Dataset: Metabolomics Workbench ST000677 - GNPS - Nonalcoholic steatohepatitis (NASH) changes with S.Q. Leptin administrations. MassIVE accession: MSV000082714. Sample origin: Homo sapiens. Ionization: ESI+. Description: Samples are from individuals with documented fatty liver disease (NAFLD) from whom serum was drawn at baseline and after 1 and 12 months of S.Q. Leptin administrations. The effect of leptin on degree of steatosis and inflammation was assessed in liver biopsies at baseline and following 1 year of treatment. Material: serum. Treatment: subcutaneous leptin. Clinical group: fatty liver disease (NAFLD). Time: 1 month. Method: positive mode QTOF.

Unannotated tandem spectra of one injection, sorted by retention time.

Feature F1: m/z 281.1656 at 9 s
[65.0399,1.7]
[98.9746,1.5]
[121.0285,2.7]
[122.0317,2.5]
[123.0330,2.6]
[149.0221,56.1]
[150.0255,87.6]
[151.0271,100.0]
[158.9963,1.6]
[160.9991,1.1]
[205.0837,5.0]
[206.0884,7.6]
[207.0913,18.7]
[281.1644,28.5]

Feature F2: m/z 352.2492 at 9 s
[59.0654,4.8]
[74.0978,100.0]
[88.1140,2.9]
[101.0629,2.2]
[204.1397,1.6]
[250.8701,1.7]
[279.0902,12.3]
[279.1143,2.3]
[289.9222,2.8]
[311.1698,1.5]
[316.1930,2.0]
[334.2675,2.0]
[335.2173,4.0]
[352.2460,78.9]

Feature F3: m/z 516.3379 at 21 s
[59.0504,1.4]
[89.0585,1.7]
[103.0369,3.5]
[117.0521,4.9]
[133.0830,2.4]
[147.0992,1.7]
[161.0783,2.1]
[205.1033,1.8]
[219.1188,2.0]
[263.1461,1.8]
[305.2389,1.5]
[499.3049,25.1]
[507.8155,3.9]
[516.3302,100.0]

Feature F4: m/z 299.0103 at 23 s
[130.9382,7.9]
[135.0019,100.0]
[135.0796,7.6]
[186.9990,10.8]
[211.1206,18.2]
[212.1301,9.7]
[217.0041,9.4]
[217.0800,17.1]
[225.1016,20.2]
[239.1152,13.6]
[240.1259,8.3]
[271.1414,26.9]
[284.1094,7.4]
[299.0096,61.8]

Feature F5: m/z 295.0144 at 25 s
[112.8929,1.9]
[114.8930,11.0]
[136.9375,1.5]
[161.0976,1.2]
[180.0966,1.6]
[212.0288,1.1]
[212.9670,2.4]
[213.0161,1.2]
[213.0539,1.4]
[213.0903,3.1]
[259.1626,1.5]
[277.0956,1.3]
[277.1457,2.2]
[295.0124,100.0]

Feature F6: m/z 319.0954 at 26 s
[94.9289,0.6]
[136.9397,8.2]
[138.9374,15.5]
[218.9422,3.3]
[220.9421,7.6]
[234.9147,0.8]
[236.9146,4.6]
[274.9121,1.0]
[301.1383,1.0]
[319.0961,100.0]

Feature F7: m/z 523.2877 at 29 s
[133.0851,0.7]
[137.0700,4.0]
[177.1162,0.9]
[387.2087,0.8]
[409.1656,3.0]
[410.1675,10.6]
[425.1362,36.4]
[463.1309,0.8]
[487.3354,1.5]
[488.3607,0.7]
[506.3362,0.8]
[514.8062,0.8]
[514.8521,1.6]
[523.2892,100.0]

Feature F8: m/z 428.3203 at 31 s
[89.0603,3.8]
[101.0975,2.9]
[133.0858,4.1]
[145.1210,2.9]
[159.1338,3.5]
[177.1142,2.2]
[189.1509,4.0]
[203.1648,2.3]
[231.0862,2.2]
[357.2789,5.3]
[375.2866,5.4]
[393.2986,6.9]
[411.2974,54.2]
[428.3215,100.0]

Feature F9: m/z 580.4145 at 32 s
[59.0510,1.4]
[89.0609,2.7]
[101.0977,1.9]
[133.0837,2.9]
[145.1211,2.6]
[147.0980,1.5]
[159.1399,2.2]
[191.1282,1.7]
[203.1664,1.7]
[301.1422,3.0]
[302.1389,1.8]
[476.1508,1.5]
[571.9033,10.2]
[580.4155,100.0]

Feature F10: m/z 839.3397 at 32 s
[425.1367,41.9]
[453.1679,100.0]
[839.3426,14.7]

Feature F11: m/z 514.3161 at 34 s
[83.0875,1.0]
[100.1125,13.8]
[119.0844,5.9]
[135.0790,1.2]
[219.1756,1.9]
[281.1393,1.4]
[397.2085,1.0]
[415.2130,12.4]
[454.1598,2.9]
[479.3346,0.6]
[497.3315,0.6]
[505.8624,1.2]
[512.6840,0.6]
[514.3152,100.0]

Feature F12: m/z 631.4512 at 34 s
[59.0499,1.3]
[89.0606,1.4]
[133.0858,2.0]
[145.1235,1.9]
[147.0990,1.4]
[159.1388,2.4]
[191.1284,1.5]
[203.1610,2.0]
[217.1059,1.4]
[437.1992,2.9]
[453.1635,1.3]
[622.9404,6.2]
[623.4155,1.5]
[631.4475,100.0]

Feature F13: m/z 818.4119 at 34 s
[105.0691,1.5]
[119.0846,10.2]
[135.0786,2.9]
[267.1218,2.3]
[281.1372,6.5]
[295.1177,1.6]
[387.1794,30.2]
[397.2002,1.7]
[404.2058,18.1]
[415.2104,100.0]
[432.2376,53.5]
[818.4127,28.2]

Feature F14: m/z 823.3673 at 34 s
[409.1614,25.4]
[437.1930,100.0]
[823.3660,34.3]

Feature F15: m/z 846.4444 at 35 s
[119.0853,13.9]
[135.0801,5.4]
[281.1380,13.7]
[295.1176,4.3]
[397.2018,4.7]
[413.8918,2.2]
[415.2108,100.0]
[430.8651,1.4]
[432.2369,58.5]
[846.4404,21.5]

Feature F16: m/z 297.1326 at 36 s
[79.0524,2.1]
[105.0678,6.9]
[133.0632,100.0]
[149.0224,34.4]
[150.0259,33.6]
[151.0760,2.4]
[205.0841,3.6]
[206.0874,11.2]
[279.1194,9.7]
[279.2307,7.9]
[280.1631,10.0]
[280.1908,3.8]
[280.2212,2.2]
[297.1325,53.3]

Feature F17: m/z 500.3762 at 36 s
[89.0614,2.3]
[133.0850,1.7]
[145.1206,3.1]
[159.1373,4.9]
[189.1488,1.9]
[203.1644,3.7]
[279.2312,1.9]
[387.1797,1.9]
[429.3333,4.6]
[447.3459,8.4]
[465.3597,16.4]
[483.3571,23.0]
[491.8492,5.4]
[500.3766,100.0]

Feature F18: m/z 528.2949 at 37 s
[119.0840,39.4]
[133.0865,1.8]
[135.0785,10.8]
[281.1355,7.7]
[295.1174,1.6]
[327.1998,5.8]
[397.2083,2.1]
[413.8840,1.8]
[415.2076,100.0]
[468.1342,4.8]
[475.3806,3.2]
[493.3830,9.7]
[511.3868,10.5]
[528.2999,54.3]

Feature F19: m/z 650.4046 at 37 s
[119.0865,2.7]
[135.0766,0.9]
[203.1444,0.8]
[219.1731,48.4]
[281.1439,0.7]
[415.2102,12.3]
[432.2561,0.6]
[615.4403,0.7]
[650.4076,100.0]

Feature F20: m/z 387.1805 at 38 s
[93.0697,1.9]
[105.0701,68.7]
[119.0496,2.4]
[121.0641,12.0]
[129.0550,1.8]
[133.0626,2.0]
[147.0640,2.3]
[175.0147,10.5]
[231.0780,2.2]
[267.1209,4.8]
[275.0660,4.4]
[281.1030,2.4]
[331.1285,36.5]
[387.1841,100.0]

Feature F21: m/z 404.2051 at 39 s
[69.0346,1.7]
[93.0705,2.2]
[105.0698,22.8]
[121.0639,16.5]
[129.0542,2.7]
[147.0642,3.6]
[175.0142,7.1]
[267.1209,10.6]
[275.0655,2.3]
[281.1014,2.1]
[331.1307,29.2]
[369.1702,2.3]
[387.1846,100.0]
[404.2086,20.4]

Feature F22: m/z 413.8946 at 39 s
[115.1137,17.5]
[119.0808,20.0]
[133.0663,18.8]
[159.1317,20.5]
[379.2698,19.8]
[379.2885,23.8]
[396.2979,100.0]
[397.2110,48.6]
[397.2631,32.4]
[397.2968,72.9]
[397.3162,32.4]
[397.3404,24.3]
[405.2826,40.9]
[405.2997,24.6]

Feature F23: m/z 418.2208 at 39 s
[119.0854,47.2]
[120.0883,45.8]
[121.0920,13.9]
[122.0957,3.3]
[135.0791,3.7]
[136.0846,4.8]
[137.0853,2.1]
[267.1225,1.9]
[283.1420,2.9]
[383.2178,1.8]
[383.3183,1.5]
[400.2045,1.6]
[401.3238,1.6]
[418.2200,100.0]

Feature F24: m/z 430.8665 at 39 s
[105.0718,4.5]
[119.0847,3.1]
[133.0638,96.8]
[135.0759,4.1]
[151.0767,3.6]
[279.1202,25.4]
[297.1325,100.0]
[297.2183,5.9]
[395.2898,14.1]
[413.1944,6.9]
[413.3076,5.9]
[414.2077,15.7]
[415.1980,4.8]
[415.2137,5.6]

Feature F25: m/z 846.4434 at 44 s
[119.0852,11.3]
[135.0799,4.2]
[281.1384,11.0]
[295.1174,3.3]
[397.2012,3.6]
[413.8937,1.9]
[415.2113,100.0]
[432.2377,41.7]
[846.4423,16.4]

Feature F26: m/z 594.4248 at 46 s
[59.0513,2.4]
[145.1208,3.1]
[159.1368,6.5]
[177.1111,1.8]
[189.1533,1.8]
[203.1594,2.8]
[381.2813,1.8]
[407.2942,1.9]
[538.2725,3.2]
[559.4169,1.8]
[577.1264,6.0]
[577.1648,1.9]
[585.9180,9.7]
[594.4282,100.0]

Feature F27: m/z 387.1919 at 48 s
[83.0486,2.3]
[105.0684,1.5]
[175.0150,27.2]
[227.0446,2.8]
[231.0773,4.5]
[258.0641,2.1]
[275.0677,7.8]
[313.1216,5.2]
[314.1230,17.5]
[327.0821,1.6]
[331.1308,85.5]
[369.1850,1.8]
[370.1864,27.9]
[387.1944,100.0]

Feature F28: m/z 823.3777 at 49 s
[409.1742,20.7]
[437.1938,100.0]
[823.3802,56.6]

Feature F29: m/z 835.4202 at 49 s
[287.1478,2.8]
[419.1794,1.1]
[420.1870,1.2]
[420.2127,2.6]
[421.1645,1.8]
[421.2202,100.0]
[437.1937,17.9]
[439.2294,1.1]
[835.4240,73.1]

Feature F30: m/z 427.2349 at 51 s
[57.0695,1.1]
[59.0622,20.5]
[159.1389,1.8]
[173.1592,1.1]
[283.1767,2.5]
[284.1768,1.6]
[363.3274,1.1]
[367.1703,1.9]
[391.3165,3.4]
[409.2963,2.5]
[409.3240,7.7]
[410.2911,1.1]
[410.3180,12.8]
[427.2341,100.0]
